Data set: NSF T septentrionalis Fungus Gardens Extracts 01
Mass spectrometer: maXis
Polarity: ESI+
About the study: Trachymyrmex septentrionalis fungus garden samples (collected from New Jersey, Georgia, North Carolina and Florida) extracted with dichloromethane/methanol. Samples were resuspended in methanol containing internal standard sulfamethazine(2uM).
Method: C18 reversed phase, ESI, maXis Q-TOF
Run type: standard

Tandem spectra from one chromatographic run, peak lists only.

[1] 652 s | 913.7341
strong (>30%): 603.5317 617.5114 855.7402
medium (5-30%): 279.2264 317.2381 353.3055 483.2293 577.5301 579.1015 599.4971 605.5408 613.4712 618.5218 619.5344 692.8604 727.5818 783.6219 786.6381 878.7284 911.7066 911.9874 913.7244

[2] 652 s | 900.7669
strong (>30%): 603.5366 617.5168 897.7562 898.7484
medium (5-30%): 261.2213 279.2331 297.2523 321.2426 541.2601 562.3978 578.5450 593.2500 601.5116 604.5377 618.5304 619.5244 621.2371 625.2835 641.5123 770.6310 784.6210 896.7416

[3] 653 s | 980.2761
strong (>30%): 225.0396 239.0943 299.0591 355.0706 359.0311 429.0883 503.1096
medium (5-30%): 281.0518 300.0612 341.0137 342.0132 343.0300 356.0757 360.0269 415.0395 430.0870 431.0901 433.0473 505.1072 921.7476 922.7704 923.7667

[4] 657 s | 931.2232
strong (>30%): 355.0707 356.0668 357.0693 358.0681 359.0291 929.2245 931.2184
medium (5-30%): 225.0471 281.0506 299.0629 301.0576 341.0280 359.0696 360.0216 361.0473 362.0241 374.0944 430.0964 431.0898 432.0886 433.0808 603.5364

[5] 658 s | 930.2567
strong (>30%): 223.0650 224.0651 355.0723 356.0687 357.0656 358.0589 359.0668 371.1057 372.1041 373.0913 429.0837 430.0815 431.0838 445.1190 447.1273 599.5054 845.6198
medium (5-30%): 299.0649 359.0230 613.4777 654.4807 927.5775

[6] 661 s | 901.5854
strong (>30%): 591.2599 617.5120 623.2925 624.2853 897.7493 898.7386 899.7617
medium (5-30%): 182.0527 203.1250 297.0827 563.2524 592.2758 593.2627 615.5088 621.3130 622.2831 625.2830 642.2698 869.5624 870.5615 871.5572 901.5826

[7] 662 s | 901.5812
strong (>30%): 591.2612 592.2684 603.5406 617.5114 623.2823 624.2866 897.7497 898.7650 899.7535 901.5933
medium (5-30%): 265.2532 279.2254 563.2569 575.2805 590.2479 591.6395 593.2680 618.5173 622.2851 625.2841 869.5613 899.6856

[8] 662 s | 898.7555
strong (>30%): 540.2457 591.2639 616.2584 622.2714 895.7332 896.7374 898.7454
medium (5-30%): 183.1347 279.2334 319.2349 531.2380 539.2429 577.5212 592.2567 600.5134 614.4745 615.2692 617.5076 618.5291 623.2894 894.5420 895.5618

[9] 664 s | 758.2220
strong (>30%): 225.0407 239.0940 281.0519 299.0594 355.0688 359.0299 415.0352
medium (5-30%): 221.0872 282.0587 300.0629 301.0715 341.0168 342.0262 344.9765 356.0693 360.0264 373.0902 416.0378 417.0396 429.0890 430.0869 504.1191

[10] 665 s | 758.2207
strong (>30%): 281.0496 299.0616 355.0695 359.0269 415.0355
medium (5-30%): 221.0829 225.0418 239.0960 282.0533 285.0118 300.0618 301.0587 341.0189 344.9804 356.0683 360.0310 361.0255 416.0371 417.0343 429.0894 431.0933 503.1000

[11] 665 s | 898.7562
strong (>30%): 539.2427 540.2502 541.2477 591.2590 616.2664 623.2778 895.7419 896.7302 898.7530
medium (5-30%): 320.2221 542.2463 592.2738 597.4815 603.5283 604.5483 614.4857 617.2592 617.5180 618.5137 639.4803 894.5529 895.5536

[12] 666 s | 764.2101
strong (>30%): 239.0961 299.0602 300.0619 301.0586 359.0272 361.0253
medium (5-30%): 225.0421 240.0944 241.0894 281.0526 282.0479 283.0476 302.0592 343.0129 344.0157 344.9781 357.0659 360.0275 362.0285 415.0363 416.0362 417.0354

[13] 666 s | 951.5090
strong (>30%): 539.2451 615.2576 893.5596
medium (5-30%): 417.2866 494.4120 540.2450 603.5178 610.2381 616.2650 637.2260 638.2443 671.1625 673.1904 684.0278 865.6205 866.6538 894.5422 895.5753 895.7104 916.5343 929.7711 949.7341

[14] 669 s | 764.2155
strong (>30%): 225.0428 239.0930 283.0498 299.0609 300.0620 301.0599 302.0589 357.0694 359.0275 360.0296 361.0252 416.0351 417.0346
medium (5-30%): 281.0503 282.0492 341.0200 342.0189 343.0151 356.0709 362.0249 418.0326 431.0874

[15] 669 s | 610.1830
strong (>30%): 239.0952 285.0101 299.0606 355.0710 356.0681
medium (5-30%): 221.0885 225.0425 240.1009 266.9998 281.0504 286.0098 300.0683 301.0634 303.0182 357.0635 374.0801 400.9848 402.9707 415.0322 419.0001 419.9938 489.0511

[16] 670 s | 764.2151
strong (>30%): 225.0433 299.0621 300.0630 301.0595 302.0614 357.0666 359.0279 360.0301 361.0258 417.0359
medium (5-30%): 239.0949 241.0908 281.0517 282.0491 283.0495 343.0152 356.0704 362.0291 415.0342 416.0358 418.0339 431.0842

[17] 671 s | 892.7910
strong (>30%): 313.2672 539.2344 575.5011 577.5140 578.5204 579.5315 601.5097 615.2535 616.2518 617.5205 618.5187 688.6227
medium (5-30%): 215.1775 295.1985 319.2215 321.2436 339.2871 540.2587 610.2675 613.4909 765.1775 828.5242

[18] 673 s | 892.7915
strong (>30%): 279.2396 340.2927 504.4370 539.2252 575.5037 577.5182 578.5161 587.3423 591.4912 592.4998 601.5203 602.5183 615.2539 616.2679 617.5145 618.5148 619.5573 640.5015 697.4546 703.5048 723.5989 889.7194

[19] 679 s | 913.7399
strong (>30%): 579.2568 603.5386 607.2569 617.5129 639.2780 640.2885 799.5577 885.5487
medium (5-30%): 259.2312 265.2620 503.2456 552.2796 553.2765 579.5405 580.2495 604.5597 606.2500 618.5266 638.2700 855.7416 886.5557 891.7278

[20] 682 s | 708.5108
strong (>30%): 495.2628 551.3284 607.3927 608.3839
medium (5-30%): 175.1469 183.1344 317.2048 375.0789 397.3946 440.2043 496.2676 497.2660 537.5491 547.5497 552.3252 609.4001 613.0913 626.4224 663.4576 664.4630 705.4788 705.5236

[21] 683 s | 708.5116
strong (>30%): 496.2666 551.3237 607.4040
medium (5-30%): 231.1388 241.1951 249.1498 284.2705 287.0042 288.9677 301.2102 377.3197 409.3940 419.0345 536.2264 552.3475 663.4560 664.4359 704.5185 704.7388 704.9775 705.4765 705.8112

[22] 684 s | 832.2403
strong (>30%): 281.0501 285.0029 299.0614 355.0736 356.0691 415.0426
medium (5-30%): 221.0865 225.0395 239.0942 240.0864 241.1009 268.9806 282.0513 341.0166 357.0641 359.0352 360.0303 374.0797 429.0824 489.0482 828.1675 829.6812

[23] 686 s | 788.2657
strong (>30%): 237.0757 239.0763
medium (5-30%): 227.0272 238.0812 271.2461 295.1078 407.0286 506.4010 531.6122 565.4862 579.5281 720.6102 729.6124 737.6851 743.5341 777.8685 784.7281 785.1928 785.4952 786.0056 786.5839 786.6390

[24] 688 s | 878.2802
strong (>30%): 237.0784
medium (5-30%): 238.0777 239.0780 240.0791 311.0999
weak (<5%): 223.0630 255.0884 256.0899 299.0587

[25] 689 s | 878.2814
strong (>30%): 237.0788
medium (5-30%): 238.0789 239.0757 311.0972
weak (<5%): 223.0633 225.0477 355.0692

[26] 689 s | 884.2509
strong (>30%): 237.0808 238.0812 239.0775
medium (5-30%): 240.0766 311.0958 431.0836 881.7614 884.2467
weak (<5%): 217.1023 221.0527 221.0846 223.0620 224.0650 241.0815 287.0176 312.0869 315.0851 548.2325 591.2797 847.5538 879.7266 881.5877

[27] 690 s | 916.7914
strong (>30%): 199.1005 251.2403 601.5175 603.5294 604.5372 617.5208 619.5214 639.2693 783.6310 885.5513
medium (5-30%): 297.2420 362.2678 552.2749 618.5082 638.2675 639.4997 743.6155 785.6103 843.5162 855.7433 882.7638 886.5740

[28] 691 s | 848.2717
strong (>30%): 299.0597 341.0179 355.0687 359.0294 429.0889
medium (5-30%): 223.0629 281.0475 285.0059 300.0569 303.0172 342.0121 356.0673 357.0711 358.0612 360.0346 361.0263 371.0977 372.0991 373.0984 374.0876 430.0851 445.1227

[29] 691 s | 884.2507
strong (>30%): 237.0785 238.0798 239.0760
medium (5-30%): 223.0654 225.0681 240.0780 300.0668 311.0956 313.0946
weak (<5%): 224.0579 241.0788 256.0912 301.0629 302.0531 335.1520 355.0782 476.3802 531.2433 535.2328 553.2135 599.5085 609.2828

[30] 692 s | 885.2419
strong (>30%): 237.0791 238.0788 239.0750
medium (5-30%): 223.0623 225.0551 240.0741 241.0734 242.0755 282.0456 299.0526 311.0950 313.1004 339.3058 378.0450 431.0740 521.4857 577.5099 592.5478 804.7162 883.2362 883.2930 885.2430
